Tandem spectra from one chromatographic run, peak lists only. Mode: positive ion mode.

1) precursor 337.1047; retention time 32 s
<mz>119.0879 155.1795 175.0428 203.0258 233.1261 242.0591 246.0246 255.8965 264.8871 291.0775 300.1273 319.2705 321.0131 337.1068</mz>
<rel_int>7 7 6 7 7 9 5 5 7 6 6 5 7 100</rel_int>

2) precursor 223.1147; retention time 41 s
<mz>79.0535 118.9689 119.0508 119.0723 120.0819 130.0619 143.0722 152.9244 176.0782 176.1071 177.1082 188.1228 204.1005 216.9850</mz>
<rel_int>6 7 8 20 9 7 9 5 8 100 16 11 6 5</rel_int>

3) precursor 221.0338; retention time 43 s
<mz>103.0528 118.0677 119.0726 129.0724 134.0957 139.0174 158.0932 159.0995 164.0800 176.1056 201.0072 203.0986 204.1318 214.9267</mz>
<rel_int>10 9 10 9 6 9 6 10 8 100 7 6 8 10</rel_int>

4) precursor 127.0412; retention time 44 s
<mz>84.9575 85.9607 99.0247 99.0423 109.0230 109.0388 116.9735 127.0385</mz>
<rel_int>23 4 7 4 3 5 4 100</rel_int>

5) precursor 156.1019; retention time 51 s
<mz>81.0629 83.0830 106.9917 110.0701 112.0763 113.0768 113.9636 124.9973 128.1107 131.9984 138.0876 141.0429 149.0106 156.1041</mz>
<rel_int>4 3 4 3 11 3 4 4 4 4 4 5 3 100</rel_int>

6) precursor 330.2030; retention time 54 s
<mz>105.0337 114.0897 136.0594 149.0583 150.0663 183.0577 186.1139 212.1278 217.1216 218.1166 312.2274 312.9590 315.1230 324.8944</mz>
<rel_int>7 9 6 100 18 7 5 6 20 11 6 9 7 7</rel_int>

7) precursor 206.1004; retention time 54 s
<mz>116.0593 117.0699 118.0638 119.0692 130.0633 132.0790 143.0743 144.0786 146.0594 147.0626 159.0917 170.0610 188.0707 189.0750</mz>
<rel_int>3 4 9 3 4 3 6 15 38 4 18 5 100 17</rel_int>

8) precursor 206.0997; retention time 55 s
<mz>118.0639 132.0799 142.0654 143.0726 144.0809 146.0596 147.0644 159.0923 165.1136 170.0596 188.0428 188.0708 189.0731</mz>
<rel_int>5 6 2 4 13 28 2 8 3 3 3 100 12</rel_int>

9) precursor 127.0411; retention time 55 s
<mz>78.9977 84.9577 99.0435 102.9444 108.0424 109.0276 112.9643 127.0378</mz>
<rel_int>11 28 9 8 5 8 6 100</rel_int>

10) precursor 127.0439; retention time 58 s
<mz>81.0719 84.9573 102.9689 103.9736 104.0327 108.0430</mz>
<rel_int>28 98 100 27 31 21</rel_int>

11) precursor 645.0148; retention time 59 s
<mz>83.0217 158.9419 274.0897 337.1004 401.0053 408.8737 409.0934 448.0687 454.8853 532.2311 546.9794 559.4697 630.4180 645.0206</mz>
<rel_int>25 25 21 67 22 27 27 27 21 34 28 23 31 100</rel_int>

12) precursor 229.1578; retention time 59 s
<mz>86.0945 87.1007 105.0291 116.0716 128.9519 145.0154 156.0038 165.9970 181.0100 181.9549 204.9970 205.0228 212.1320 229.1545</mz>
<rel_int>46 7 7 100 12 12 8 7 6 8 16 11 8 46</rel_int>

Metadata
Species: Homo sapiens
MS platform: impact
Sample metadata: material: feces; time: day 18; extract: ethanol-water (9:1); method: C18 reverse phase, ESI positive, Maxis Impact HD; clinical group: healthy
Project: Malawi Legume Study
